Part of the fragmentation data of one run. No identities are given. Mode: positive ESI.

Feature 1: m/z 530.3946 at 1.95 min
[
122.0711:82.1
123.0733:25.2
126.0358:5.4
408.2923:28.6
409.2968:100.0
528.6617:2.4
]

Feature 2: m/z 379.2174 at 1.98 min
[
101.1094:2.3
232.0752:5.7
250.0830:8.1
319.1946:100.0
320.1936:4.1
323.2127:2.2
]

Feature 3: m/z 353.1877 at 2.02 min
[
55.0568:1.6
57.0754:1.6
59.0633:0.6
67.0570:0.8
69.0703:0.7
74.1001:0.5
79.0551:0.6
81.0715:1.8
83.0499:7.4
95.0871:1.2
121.0996:1.6
123.0821:0.7
123.1149:0.8
127.1100:0.7
131.0822:1.2
133.0679:1.2
135.1190:1.3
142.1192:0.7
147.0757:0.7
149.1283:0.5
159.0165:2.2
163.1443:0.6
211.0526:3.0
215.0838:0.9
252.2152:0.7
261.2210:1.0
270.1099:1.5
293.1947:0.8
301.2866:0.8
311.1926:0.5
318.2863:0.5
319.2948:6.2
335.3059:1.4
336.1904:1.1
336.3194:24.8
353.1879:100.0
]

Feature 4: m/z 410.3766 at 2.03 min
[
59.0625:29.4
89.0569:1.3
132.1080:4.5
132.1367:8.7
149.0223:2.2
323.2040:0.6
324.1995:1.9
336.2551:0.6
336.2680:1.3
351.2368:0.7
369.2170:5.1
375.3210:2.1
393.2629:0.7
393.2971:2.8
393.3259:2.8
410.3791:100.0
]

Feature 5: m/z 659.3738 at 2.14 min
[
87.0547:7.7
128.1254:4.0
129.0996:48.2
129.1409:4.2
133.0825:1.3
380.9545:1.8
459.2857:1.0
553.2416:1.6
553.2657:1.6
659.3720:100.0
]

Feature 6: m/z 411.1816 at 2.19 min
[
59.0643:7.6
133.0652:44.9
135.0792:1.7
175.0478:2.9
215.1057:1.6
243.0963:4.5
281.1421:3.6
295.1958:1.2
296.1921:5.0
304.6908:3.8
310.1676:20.9
351.2261:23.9
352.3205:2.7
369.1163:2.8
370.2188:2.1
411.1796:100.0
]

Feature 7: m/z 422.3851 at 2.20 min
[
60.0618:0.9
71.0827:1.0
71.0911:3.1
88.1076:2.5
89.0621:2.0
105.0705:0.8
113.1287:2.9
127.1140:3.1
133.0886:0.9
145.1213:3.5
149.0245:38.1
187.1480:1.1
195.1213:11.7
240.1477:3.0
255.2218:4.3
255.2444:1.2
261.1375:3.8
268.2131:2.5
275.1164:1.9
280.2105:1.9
313.2530:2.7
345.0582:2.2
362.2249:5.5
362.2356:7.4
366.1638:3.0
377.3157:3.4
377.3382:5.7
381.2901:3.0
386.3781:5.3
387.1441:1.5
387.3324:2.3
405.2613:32.0
422.3815:100.0
]

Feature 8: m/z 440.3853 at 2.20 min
[
88.1151:2.6
89.0622:13.9
133.0869:8.3
134.0885:10.5
135.0867:2.2
135.0996:1.6
149.0204:2.3
180.9728:1.2
239.1464:16.8
240.1531:34.6
241.1500:37.9
279.2127:32.6
295.2075:3.6
298.1946:1.6
311.1084:1.2
320.1970:2.5
320.2360:10.8
321.2287:10.0
339.2418:8.5
339.2706:8.1
339.2837:1.7
363.1290:1.8
377.3400:3.6
380.1981:0.9
380.2394:2.7
380.2683:1.8
380.3068:6.8
399.2787:2.8
399.3258:2.8
404.3109:2.8
405.3830:3.7
422.3561:2.9
423.2406:9.5
423.3561:35.1
440.3855:100.0
]

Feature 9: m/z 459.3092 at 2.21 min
[
104.9948:0.7
120.0044:0.5
121.0988:1.6
123.0767:0.7
163.1467:0.6
205.9804:2.1
213.1659:0.7
215.1829:0.9
279.2182:5.4
283.2487:0.5
297.2022:0.8
298.1836:0.8
298.2080:0.8
301.1448:4.5
301.1629:1.4
301.1902:0.5
301.2038:3.2
339.2169:0.6
339.2555:7.0
339.2805:0.9
349.2197:0.6
377.2001:1.2
399.1656:1.7
399.2916:6.3
399.3239:2.4
399.3413:1.6
401.2644:0.6
423.3560:1.6
441.3748:1.3
442.2722:1.0
442.3103:1.8
442.3450:2.0
459.3104:100.0
]

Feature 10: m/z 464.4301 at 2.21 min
[
74.0477:1.7
88.1129:52.1
95.0867:2.0
171.1397:2.3
282.0445:2.5
292.3014:1.7
303.1824:4.4
303.2275:11.2
303.2376:7.4
320.2543:5.4
321.2212:3.6
343.0151:7.3
343.0231:1.4
345.2093:10.7
345.2247:1.9
372.1106:4.8
404.2315:3.0
411.3011:4.1
423.3124:2.1
429.3113:3.1
431.0795:5.2
446.3280:4.2
446.3451:3.2
447.1153:4.8
447.2237:4.3
447.2983:1.1
447.3120:4.1
464.4298:100.0
]

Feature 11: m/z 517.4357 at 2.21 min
[
59.0616:30.3
97.0770:3.6
122.0709:7.2
189.0518:3.4
217.1055:3.6
239.1481:1.3
295.1885:1.4
301.1442:4.2
340.2900:4.5
369.1639:9.4
396.2898:14.6
397.1205:4.9
397.1833:5.7
397.2056:4.9
457.1822:7.0
457.2244:7.0
457.3383:7.0
458.2889:5.2
459.2109:5.2
482.3591:10.7
500.3484:7.3
517.4345:100.0
]

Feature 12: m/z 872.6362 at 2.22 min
[
342.3725:100.0
872.6377:16.9
]

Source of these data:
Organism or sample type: Homo sapiens
Run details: genotype: GCKR knockdown (shRNA); material: HuH-7_Lok liver cell line cells; medium: delipidated serum DMEM; dose: 200 µM oleate for 24 h; strain: HuH-7_Lok; treatment: BSA-oleate
Project: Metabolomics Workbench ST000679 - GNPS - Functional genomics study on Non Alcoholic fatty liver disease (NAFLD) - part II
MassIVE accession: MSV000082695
